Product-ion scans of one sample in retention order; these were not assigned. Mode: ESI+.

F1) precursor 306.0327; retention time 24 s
{306.0330|100; 288.0225|2; 275.9861|2; 265.9907|7; 247.9793|1; 226.8856|1; 148.9885|9; 138.9928|36; 120.9821|13}

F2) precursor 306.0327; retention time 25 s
{289.2054|52; 288.1811|100; 283.0134|8; 278.9435|56; 276.7933|14; 274.2775|8; 271.3018|10; 269.9771|16; 267.9305|8; 260.1814|7; 248.2037|18; 243.0016|29; 237.1359|11; 224.9414|7; 221.1157|9; 219.1473|11; 150.1153|8; 137.0625|7}

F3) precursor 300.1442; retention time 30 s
{283.2778|96; 282.1447|100; 272.0233|15; 264.2518|18; 258.1981|57; 254.1049|49; 253.0560|18; 241.0879|17; 239.0359|20; 227.0829|18; 212.0848|18; 199.1438|13; 193.0995|18; 170.0189|11; 167.7975|82; 147.9600|15; 135.9813|11; 79.0743|16}

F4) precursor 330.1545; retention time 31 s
{320.9591|14; 313.2322|21; 312.1767|10; 311.2813|3; 302.9459|26; 293.3316|3; 289.9592|2; 273.1699|3; 272.2263|10; 271.2259|3; 266.9742|2; 257.9797|9; 213.2561|5; 207.1903|100; 187.1009|9; 186.0487|30; 165.0643|3; 145.0225|10}

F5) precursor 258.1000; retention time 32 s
{241.1569|64; 240.0367|100; 235.0742|10; 231.0037|12; 229.1679|7; 223.0949|24; 216.8812|6; 216.2247|18; 212.0519|11; 204.9801|5; 196.0687|12; 186.1480|22; 184.1125|7; 181.1660|10; 173.1083|5; 136.0502|13; 129.9750|11; 111.0790|22}

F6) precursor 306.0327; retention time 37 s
{289.2281|31; 288.3612|39; 279.0245|100; 271.3360|2; 269.9904|13; 264.3099|19; 260.1830|9; 253.2025|4; 246.1264|7; 227.1625|4; 203.0985|2; 201.9440|7; 183.0990|5; 181.0738|3; 171.0764|3; 160.9252|6; 115.1373|3; 69.0801|4}

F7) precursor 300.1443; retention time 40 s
{283.0840|100; 282.1811|77; 279.9285|4; 259.0261|12; 257.9592|8; 255.0627|3; 242.2013|11; 240.1273|4; 237.0241|9; 211.1102|5; 168.1613|14; 167.1479|4; 155.1867|4; 137.0042|8; 117.0864|4; 111.0114|3; 106.0829|2; 91.1147|8}

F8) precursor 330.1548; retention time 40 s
{320.9163|13; 313.2221|11; 312.3319|10; 311.3894|5; 307.0150|3; 302.8552|21; 289.0891|3; 288.3274|2; 272.0826|15; 270.9908|4; 258.1555|8; 254.1139|3; 245.0425|5; 207.0665|100; 206.1667|5; 187.1155|4; 186.0474|39; 145.1305|15}

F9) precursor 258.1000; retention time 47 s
{242.7722|12; 241.1412|100; 240.0526|28; 239.2088|21; 230.1103|12; 216.9086|11; 215.8372|5; 215.0339|9; 201.2381|6; 200.0308|5; 199.0784|27; 194.1660|8; 186.0352|13; 183.9151|7; 168.0417|6; 144.8423|10; 137.0756|7; 128.1151|14}

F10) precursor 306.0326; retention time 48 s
{289.2074|65; 288.2672|76; 279.0127|100; 278.2762|23; 269.9827|28; 268.0296|10; 264.0172|7; 253.0977|13; 248.1452|26; 229.1847|7; 220.0213|7; 201.9553|12; 196.1782|8; 192.8793|11; 183.1490|9; 179.0094|8; 169.1298|10; 139.0891|6}

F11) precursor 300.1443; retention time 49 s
{283.1072|100; 282.1723|98; 273.0710|24; 265.1186|19; 256.9402|11; 256.1876|14; 254.1988|11; 237.1432|33; 215.1888|20; 210.0274|18; 206.0599|10; 170.1756|13; 163.8559|13; 122.1631|18; 112.1086|18; 107.0578|15; 106.0477|30; 99.1166|11}

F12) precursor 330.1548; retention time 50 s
{320.8411|22; 313.1024|17; 312.2313|5; 302.9424|28; 295.1540|4; 288.1635|5; 273.1193|4; 272.2776|17; 258.1196|9; 244.9046|7; 228.2419|4; 207.0719|100; 206.1016|9; 186.0767|55; 179.2047|3; 165.2122|4; 145.0453|17; 124.0807|4}

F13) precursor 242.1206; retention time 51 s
{225.1930|100; 224.2549|69; 208.9659|24; 200.9788|77; 200.1278|14; 196.1945|30; 195.1575|33; 184.9467|30; 182.9197|22; 182.0372|70; 171.1789|17; 169.9301|12; 160.0424|7; 153.9142|7; 118.0151|21; 111.0656|19; 95.1128|12; 80.9181|6}

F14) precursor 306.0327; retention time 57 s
{288.9642|42; 278.9885|100; 274.1851|8; 271.0249|11; 269.9999|15; 248.2000|12; 247.2900|13; 244.0808|12; 243.0894|26; 218.9460|8; 201.0497|7; 200.0626|8; 192.2255|9; 191.0401|14; 169.1330|18; 125.1449|12; 114.9881|9; 109.0647|6}

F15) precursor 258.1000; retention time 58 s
{243.1794|21; 241.1605|100; 240.1916|43; 229.2216|10; 226.0453|6; 222.8578|11; 212.2061|8; 201.2509|8; 199.7610|6; 198.9954|25; 196.8188|8; 193.2276|10; 186.0435|9; 180.9475|15; 175.1160|6; 173.0300|7; 149.1168|12; 110.0364|6}

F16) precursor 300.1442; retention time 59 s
{283.1893|96; 282.1483|100; 272.0547|7; 264.1960|7; 256.9561|12; 256.1096|7; 255.1380|12; 241.2366|12; 213.1396|13; 208.0954|9; 195.9161|6; 182.1782|11; 168.0386|16; 167.1493|7; 129.0676|8; 112.0286|15; 106.0560|9; 68.0717|6}

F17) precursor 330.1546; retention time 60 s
{320.9132|10; 313.2394|11; 312.3884|11; 311.2115|7; 307.1028|3; 302.8609|25; 289.0363|3; 284.2235|4; 272.2565|15; 269.2207|3; 267.0854|3; 258.1370|4; 245.1231|3; 207.0737|100; 186.0726|28; 165.0320|3; 145.0588|8; 124.0510|3}

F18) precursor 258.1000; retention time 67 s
{243.0431|3; 241.2138|90; 240.2323|100; 239.2975|12; 229.1435|3; 217.0541|3; 216.0782|9; 213.0056|6; 199.1119|12; 198.2194|20; 190.1060|6; 185.1690|6; 157.8647|3; 156.1732|6; 141.1621|4; 133.1593|4; 126.1537|11; 110.1015|8}

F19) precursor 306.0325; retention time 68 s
{290.0095|8; 289.0306|54; 288.1271|68; 287.2082|19; 279.8402|8; 278.9893|100; 269.7176|41; 264.1293|14; 257.3247|8; 247.8150|11; 243.1147|15; 221.0296|10; 169.1097|9; 153.0954|14; 151.1979|8; 123.0293|9; 97.0795|10; 86.0294|9}

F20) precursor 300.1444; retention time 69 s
{283.1586|85; 282.1458|100; 272.2283|21; 270.2487|15; 265.9026|17; 256.0528|7; 253.1750|15; 246.1810|34; 245.1237|17; 242.1064|22; 237.0424|7; 232.1308|9; 212.2449|8; 205.2542|17; 175.2032|6; 151.0299|8; 142.1063|7; 106.0905|10}

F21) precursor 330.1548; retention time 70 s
{320.9054|9; 313.1491|17; 312.3837|16; 311.2617|12; 303.8745|3; 302.8748|28; 288.1329|3; 272.2054|10; 258.2083|9; 245.0240|3; 207.8132|3; 207.0781|100; 206.1740|5; 197.1816|3; 186.0482|27; 165.1377|3; 145.0523|6; 121.1330|3}

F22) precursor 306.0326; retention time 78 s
{289.0978|78; 288.2358|100; 287.0935|9; 278.8966|76; 270.1073|20; 269.3237|14; 259.1869|9; 247.1162|8; 221.0514|14; 199.1761|13; 193.2248|15; 187.0846|8; 185.0687|25; 161.1293|11; 156.8971|12; 124.0538|7; 121.0456|16; 101.1074|13}

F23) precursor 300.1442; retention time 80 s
{283.2280|97; 282.2912|100; 264.1311|9; 258.1823|4; 253.2845|8; 249.2882|5; 242.2671|12; 241.1188|20; 240.1335|18; 230.1045|6; 226.0973|11; 215.0867|16; 212.0054|23; 170.0960|7; 138.1719|9; 133.1103|7; 132.1533|23; 99.0235|4}

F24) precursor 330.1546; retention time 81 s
{321.7488|6; 320.9436|15; 313.2103|22; 312.1971|14; 311.2812|4; 302.8915|26; 297.2565|5; 289.0166|4; 271.1464|5; 270.1590|7; 258.2920|8; 256.2362|4; 207.0765|100; 186.9835|4; 186.0144|44; 164.9601|6; 145.1087|8; 139.1485|4}

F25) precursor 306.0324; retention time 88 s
{289.1689|28; 288.0829|59; 287.1772|14; 278.9984|100; 274.1751|11; 270.0272|19; 265.2037|13; 261.2368|9; 248.0871|8; 245.2325|9; 243.1233|10; 234.9409|11; 221.0382|9; 201.0201|14; 187.0652|7; 175.8891|8; 169.1026|6; 149.0681|9}

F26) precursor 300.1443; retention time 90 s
{283.1839|100; 274.0034|8; 266.2704|8; 264.2003|8; 258.2265|30; 254.1680|16; 241.9630|8; 240.0939|58; 213.8412|11; 212.1540|7; 210.0807|12; 199.2040|23; 193.1564|7; 183.1661|12; 167.9970|11; 159.0198|7; 138.9679|15; 129.1381|11}

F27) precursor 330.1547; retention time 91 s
{320.8537|7; 313.1684|12; 312.3442|8; 311.3517|13; 302.8700|49; 299.3179|4; 272.1006|23; 271.1217|5; 258.1451|6; 252.2421|3; 245.0827|3; 207.9163|3; 207.0594|100; 187.0735|4; 186.0164|43; 177.2187|4; 145.0964|12; 73.0778|4}

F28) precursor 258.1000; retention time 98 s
{241.1089|100; 240.1720|76; 238.8165|14; 235.2126|6; 229.0747|6; 214.0843|5; 212.0924|7; 205.2585|7; 201.0099|5; 198.8910|5; 198.1198|17; 181.0692|11; 168.1581|4; 146.0751|4; 144.1237|4; 141.0834|7; 127.9777|4; 121.0766|7}

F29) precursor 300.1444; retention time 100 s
{283.1638|100; 282.3073|40; 272.0110|11; 267.1743|13; 256.1483|9; 254.0964|14; 240.2628|10; 216.9462|18; 209.1123|13; 199.1089|16; 194.0686|11; 188.9387|10; 177.0151|17; 168.9464|18; 168.0651|10; 142.1540|11; 106.0491|34; 86.1047|9}

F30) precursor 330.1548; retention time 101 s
{320.8857|17; 313.1953|7; 312.3382|13; 311.3661|4; 302.9438|15; 288.9286|3; 287.8069|2; 272.1610|6; 271.1988|3; 270.2530|4; 267.2516|5; 258.0824|7; 207.0557|100; 197.1505|2; 188.0716|2; 185.9664|31; 145.1240|5; 73.1012|3}

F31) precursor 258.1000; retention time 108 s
{241.2133|100; 240.1234|49; 239.1931|10; 236.7380|9; 230.1070|24; 227.9354|24; 223.0956|20; 216.1992|54; 198.9595|41; 198.0732|35; 190.0022|8; 186.0961|15; 182.0147|13; 173.0336|7; 170.1716|6; 161.0176|7; 149.1469|10; 124.1233|7}

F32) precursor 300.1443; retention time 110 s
{283.1573|80; 282.2751|100; 272.0036|18; 264.3234|15; 257.2339|16; 254.2975|4; 242.0574|12; 214.7827|36; 212.1023|6; 209.1650|5; 198.1269|10; 168.0939|5; 132.0958|8; 128.0363|5; 123.0929|9; 110.1168|8; 107.1277|8; 81.0782|5}

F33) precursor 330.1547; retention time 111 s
{320.9118|12; 313.1927|15; 312.2392|9; 311.2730|8; 302.8261|19; 295.3218|2; 293.8647|2; 289.0643|6; 272.2202|11; 271.0711|6; 270.2446|3; 267.1339|3; 258.1588|5; 245.0267|5; 207.1269|100; 187.1717|5; 186.0856|40; 144.9987|7}

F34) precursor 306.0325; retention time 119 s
{289.1950|42; 288.2428|32; 278.9455|100; 271.0393|14; 270.0427|6; 268.1517|10; 265.2005|6; 260.7189|12; 250.2010|8; 248.1072|5; 237.9766|5; 232.1863|4; 218.1763|7; 185.0478|4; 164.0823|4; 126.9140|5; 123.1617|7; 110.9289|5}

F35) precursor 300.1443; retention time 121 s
{284.0371|8; 283.1134|100; 282.2892|54; 278.1207|4; 272.2852|5; 263.0384|9; 258.1926|8; 241.2799|9; 240.0490|22; 211.9612|7; 210.1090|4; 195.2238|4; 188.1460|5; 176.0037|4; 168.1294|9; 145.1073|5; 143.0690|4; 112.0153|4}

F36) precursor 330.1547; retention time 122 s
{320.8484|14; 313.2018|23; 312.2786|11; 311.3829|4; 302.7339|33; 295.0492|8; 272.0403|12; 271.2352|5; 270.0120|8; 258.0940|9; 244.8623|5; 213.2479|6; 207.0342|100; 197.0416|6; 187.0435|5; 186.0065|37; 165.1783|6; 145.0230|8}

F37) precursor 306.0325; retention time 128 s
{306.0330|100; 288.0229|1; 275.9859|2; 265.9907|8; 254.9616|1; 247.9789|1; 237.9094|1; 164.9206|3; 148.9884|9; 138.9928|35; 120.9821|13}

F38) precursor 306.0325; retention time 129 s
{289.2365|37; 288.2076|54; 279.9910|11; 278.9642|100; 274.2507|9; 270.0760|10; 264.8893|11; 263.7815|11; 261.9115|9; 248.1929|10; 222.1844|18; 218.2386|8; 193.2164|13; 180.0338|12; 169.0202|10; 143.0007|7; 131.0021|7; 121.0998|12}

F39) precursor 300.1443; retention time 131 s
{283.0744|78; 282.2138|100; 272.0193|16; 266.2594|10; 265.1690|37; 258.9011|15; 258.2507|17; 257.2852|15; 254.3117|19; 239.9002|21; 212.2656|7; 180.9204|11; 167.8776|8; 166.0714|14; 165.1611|13; 151.8675|8; 113.0784|10; 106.1131|7}

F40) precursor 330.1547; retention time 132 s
{320.8630|12; 313.1760|12; 312.1808|22; 302.8382|27; 290.0100|3; 288.7753|5; 285.2685|4; 272.1513|21; 271.1754|6; 270.2126|5; 258.1171|10; 256.1441|4; 207.7968|4; 207.0762|100; 187.1379|5; 185.9664|32; 145.1198|13; 124.1040|3}

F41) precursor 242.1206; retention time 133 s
{225.2293|68; 224.1665|100; 223.2610|8; 214.2321|18; 212.8261|11; 207.2538|9; 201.2292|8; 196.2241|8; 194.9840|28; 184.1334|13; 182.1182|58; 181.1844|12; 169.0630|8; 164.2056|14; 141.9952|8; 133.1299|24; 114.1023|7; 111.1264|13}

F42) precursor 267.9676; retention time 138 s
{258.9644|30; 251.2972|49; 250.2744|100; 249.0423|30; 241.2318|24; 240.1925|9; 237.1910|9; 231.2684|12; 225.2725|25; 210.9513|9; 208.1371|44; 176.1021|13; 168.9936|16; 142.0408|13; 134.8245|12; 128.0879|9; 124.1254|17; 122.0569|12}

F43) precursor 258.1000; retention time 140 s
{241.0822|100; 240.2164|49; 230.0901|4; 227.0222|4; 226.2694|3; 223.0842|7; 216.9449|6; 216.1451|6; 212.9363|9; 211.9544|10; 201.0616|5; 198.9366|7; 189.9734|5; 180.9347|4; 168.2182|4; 167.2056|8; 158.0038|4; 134.8414|3}

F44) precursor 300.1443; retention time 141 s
{283.1837|100; 282.2676|38; 271.1594|6; 266.1410|8; 264.9597|8; 264.0934|13; 258.8309|7; 254.1556|4; 253.2542|5; 242.1208|8; 240.1724|17; 237.2020|5; 226.1737|6; 222.8199|10; 215.1132|5; 205.1587|15; 168.1329|8; 114.1366|15}

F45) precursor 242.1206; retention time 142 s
{225.2130|21; 224.1380|100; 223.1520|31; 214.0295|7; 211.2195|7; 206.2544|4; 200.8945|22; 200.1925|16; 198.1038|8; 183.9327|9; 180.0133|5; 151.0323|9; 150.0602|4; 138.1467|7; 119.9074|7; 111.0744|5; 106.1277|5; 98.0772|4}

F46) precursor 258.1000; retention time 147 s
{241.1063|100; 240.1774|56; 231.1421|6; 229.9384|4; 223.2131|5; 222.2752|6; 213.1022|4; 196.2303|7; 183.1465|4; 178.0919|6; 168.1214|8; 149.0139|4; 128.0179|5; 122.0500|8; 116.0079|6; 114.1348|4; 111.0575|6; 93.0881|3}

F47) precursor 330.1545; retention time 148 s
{313.2990|18; 312.2862|4; 311.2332|13; 302.9739|6; 295.2993|4; 289.1805|5; 272.2794|10; 268.2653|7; 258.1465|10; 255.2296|3; 216.0864|3; 207.1324|100; 187.1538|5; 186.1638|50; 152.8897|4; 145.1631|14; 138.9901|3; 73.0942|5}

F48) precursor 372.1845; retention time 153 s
{372.1825|100; 332.8488|1; 326.8535|1; 322.8520|2; 322.0536|1; 321.8596|1; 320.8533|1; 316.8587|1; 304.0415|1; 187.1517|1; 186.0580|3; 159.1204|1; 128.9536|1; 115.0937|1}

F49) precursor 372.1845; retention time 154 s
{362.7287|4; 356.1305|15; 355.2113|100; 337.2534|6; 331.8590|6; 327.1446|6; 313.0743|8; 311.9102|4; 309.2390|4; 300.1780|4; 260.2351|8; 259.1485|9; 242.2294|6; 241.2969|6; 207.1595|12; 185.9944|7; 147.1092|9; 129.0776|7}

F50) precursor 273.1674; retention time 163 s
{256.1042|28; 255.1442|100; 245.1047|15; 241.0292|8; 232.0978|11; 231.1923|15; 227.2681|40; 217.0542|16; 215.0866|13; 213.0057|14; 189.1146|7; 182.1733|10; 166.0837|7; 164.9707|13; 143.0264|8; 137.0981|7; 131.1497|14; 79.0213|6}

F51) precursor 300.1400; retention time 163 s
{286.9222|4; 283.2605|100; 282.2766|57; 264.1607|7; 258.1906|22; 243.1156|4; 240.9785|9; 222.8711|8; 211.7538|7; 199.0139|6; 185.9285|4; 170.0171|8; 167.9828|6; 164.8419|6; 127.9745|7; 126.0160|4; 122.9444|5; 100.0707|12}

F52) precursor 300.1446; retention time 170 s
{283.2041|100; 282.1686|86; 272.1850|5; 264.2483|15; 256.1182|26; 254.8217|9; 254.0941|42; 243.0879|4; 238.1682|19; 235.9775|28; 206.9955|16; 201.9934|10; 171.1422|17; 164.9827|20; 147.1203|19; 134.1225|4; 126.1487|11; 114.0852|24}

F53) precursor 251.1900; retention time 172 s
{233.1640|28; 209.8866|3; 193.0969|20; 175.0714|79; 135.0205|14; 117.0511|100; 115.1019|3; 101.1146|6; 99.1158|2; 59.0679|38}

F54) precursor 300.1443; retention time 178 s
{283.1631|100; 282.2105|98; 272.2013|8; 266.3021|9; 265.1521|6; 264.0984|8; 258.0142|12; 255.3188|8; 254.2661|22; 248.1503|6; 241.1091|13; 237.2289|8; 223.1540|10; 214.8709|13; 212.0363|13; 200.9313|6; 162.1881|5; 152.1071|20}

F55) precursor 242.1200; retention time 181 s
{225.2104|31; 224.1453|100; 223.1911|9; 214.9081|8; 212.9872|6; 212.2366|7; 206.2529|7; 205.0837|5; 201.1465|23; 200.0592|31; 195.8559|32; 184.1728|12; 183.2066|10; 182.1552|89; 170.0359|5; 148.0774|5; 106.0542|4; 67.0198|4}

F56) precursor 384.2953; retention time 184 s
{375.7425|15; 371.9182|25; 370.8242|29; 365.7453|17; 361.9229|45; 360.8297|58; 359.9072|29; 343.8936|24; 338.8366|14; 328.8399|27; 326.8530|51; 318.8560|36; 316.8579|100; 300.8560|14; 288.8090|20; 286.8116|13; 227.9255|17; 164.9293|21}

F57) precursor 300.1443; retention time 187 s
{284.1433|8; 283.1725|100; 282.1433|76; 271.1792|13; 258.2613|10; 243.1902|5; 241.0919|20; 240.0152|9; 224.9981|7; 221.0959|17; 179.1824|6; 169.0513|19; 168.1315|18; 157.0926|4; 133.0942|5; 123.0887|6; 109.0428|7; 105.9637|11}

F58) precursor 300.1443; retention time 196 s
{283.1579|100; 282.2746|82; 275.0336|13; 269.2791|12; 265.2942|11; 258.2591|4; 240.2048|22; 225.0552|4; 211.1768|7; 210.0984|9; 204.1964|13; 193.0248|9; 168.0887|12; 163.8928|11; 160.0271|5; 123.9832|3; 111.0773|13; 90.1017|7}

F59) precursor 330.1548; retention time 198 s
{320.8620|13; 313.1345|14; 312.2226|17; 302.8683|44; 299.1067|4; 289.1216|3; 286.0423|3; 272.1700|12; 271.1720|6; 268.1965|5; 258.0729|5; 255.0522|3; 244.9324|3; 207.0192|100; 204.1434|3; 185.9604|36; 165.0863|3; 144.9287|10}

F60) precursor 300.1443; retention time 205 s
{298.0432|5; 283.2033|100; 282.1907|51; 258.7765|14; 254.2461|6; 240.2626|3; 238.2705|6; 213.9198|4; 212.1877|9; 184.0533|3; 166.9196|2; 164.8949|2; 129.0922|2; 106.1079|3; 89.0930|4}

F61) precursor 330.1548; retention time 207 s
{313.2792|12; 312.2902|8; 311.2688|3; 302.9539|27; 290.0300|3; 289.0181|9; 272.2267|15; 271.1104|5; 268.2997|6; 267.1754|3; 258.9641|4; 258.0576|5; 245.0515|4; 232.2790|3; 207.1269|100; 186.0339|32; 145.1050|5; 73.0984|3}

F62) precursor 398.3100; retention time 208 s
{395.9189|18; 381.2852|10; 375.7439|11; 358.9192|14; 338.8361|31; 328.8405|59; 318.8454|12; 308.0309|11; 300.8344|10; 241.9175|50; 239.9194|40; 233.1748|12; 231.9218|100; 230.9276|16; 229.9237|94; 175.1330|35; 131.1066|10; 117.0909|68}

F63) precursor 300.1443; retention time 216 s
{285.3457|7; 283.2459|100; 280.0540|6; 244.1830|17; 241.0918|11; 237.1022|13; 228.0225|9; 226.0175|9; 205.1753|6; 180.9225|5; 176.1315|16; 168.1517|19; 163.1372|14; 151.0747|6; 148.1688|9; 137.1290|8; 105.9304|10; 74.0116|9}

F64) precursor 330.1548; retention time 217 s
{330.1505|10; 320.7878|8; 313.2289|17; 312.2428|9; 302.8560|20; 272.1833|12; 268.2544|7; 255.1729|3; 248.1880|3; 213.1723|4; 207.0982|100; 188.0500|3; 187.1591|6; 185.9693|32; 173.1801|3; 169.0443|3; 145.0882|12; 73.0863|3}

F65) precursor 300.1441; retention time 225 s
{283.0498|100; 282.2564|43; 273.0319|18; 272.0141|5; 258.8838|31; 258.0975|6; 256.3001|5; 244.1089|6; 242.0414|19; 225.9993|16; 225.1432|10; 214.0147|7; 170.1041|7; 167.9252|18; 156.1111|7; 138.0200|6; 127.1035|8; 126.0907|10}

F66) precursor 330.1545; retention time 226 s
{320.8990|9; 313.0950|14; 312.1818|12; 311.3112|7; 302.8304|24; 284.3130|3; 272.1943|10; 270.1263|6; 268.3043|8; 258.0050|4; 254.1111|7; 213.2185|4; 208.1946|3; 207.0225|100; 187.1392|8; 185.9709|35; 165.1639|3; 145.1144|10}

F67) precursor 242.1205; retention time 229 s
{225.1065|40; 224.1935|100; 214.2388|11; 212.2052|5; 207.2659|4; 206.1420|15; 200.9935|20; 199.9655|23; 196.1762|6; 183.0178|7; 182.0963|38; 181.1623|4; 168.0614|9; 164.2108|6; 142.1735|7; 139.1393|7; 123.0640|13; 98.0700|12}

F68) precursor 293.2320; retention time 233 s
{279.9818|9; 270.9928|11; 269.9848|60; 250.8490|6; 247.9063|17; 242.9115|15; 237.9259|13; 237.9061|22; 227.9256|40; 215.9454|6; 177.1488|8; 175.1321|14; 159.1375|18; 128.9542|6; 117.0909|100; 115.0758|7; 101.0961|13; 95.0857|6}

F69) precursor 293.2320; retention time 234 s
{276.1436|3; 275.2435|16; 257.1796|3; 252.8095|3; 251.2549|4; 235.1505|12; 233.2071|42; 177.0778|19; 175.0870|88; 159.0881|47; 123.0240|4; 117.0402|100; 115.0380|8; 101.0517|30; 99.0256|2}

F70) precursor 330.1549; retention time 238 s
{320.9956|9; 313.2063|14; 312.3335|16; 311.3443|12; 302.8976|27; 288.0204|6; 272.2213|11; 271.2810|6; 268.3331|30; 258.2161|8; 256.2962|3; 238.2769|4; 207.1883|100; 187.0915|4; 186.0611|36; 165.1862|5; 145.0667|7; 73.0474|5}

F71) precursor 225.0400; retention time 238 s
{212.0098|11; 211.0082|22; 209.0289|100; 207.1509|4; 207.1037|4; 202.0134|19; 184.9627|8; 184.0031|14; 165.0901|2; 165.0548|11; 164.9286|4; 140.9915|4; 137.0955|3; 131.0486|2; 128.0179|3; 125.0712|8; 124.0872|8; 105.0335|4}

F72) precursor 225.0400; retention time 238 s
{213.1088|2; 211.0493|19; 209.8159|4; 209.0360|100; 207.0756|36; 183.8934|7; 183.0699|14; 166.0453|3; 165.1014|10; 151.1463|6; 136.9699|4; 135.1079|4; 127.0724|2; 125.0578|3; 124.0270|8; 121.1306|3; 119.0583|3; 83.0909|3}

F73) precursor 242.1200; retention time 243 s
{225.1251|41; 224.1243|100; 223.2520|4; 212.1974|5; 211.2379|6; 206.1737|8; 201.1397|12; 200.2373|24; 198.2478|4; 196.2268|14; 183.8213|8; 183.0754|11; 182.1004|53; 167.9319|10; 157.1412|4; 156.1698|6; 155.0818|8; 133.1601|4}

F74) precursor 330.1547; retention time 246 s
{320.9865|7; 315.3188|3; 313.2968|14; 312.3653|14; 303.0286|5; 302.3624|7; 288.9624|3; 272.1410|9; 270.0193|6; 269.1789|8; 268.3076|20; 258.1281|7; 245.1861|3; 237.0024|4; 207.0757|100; 186.0542|37; 145.0864|9; 124.1307|5}

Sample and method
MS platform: LTQ Velos ETD
This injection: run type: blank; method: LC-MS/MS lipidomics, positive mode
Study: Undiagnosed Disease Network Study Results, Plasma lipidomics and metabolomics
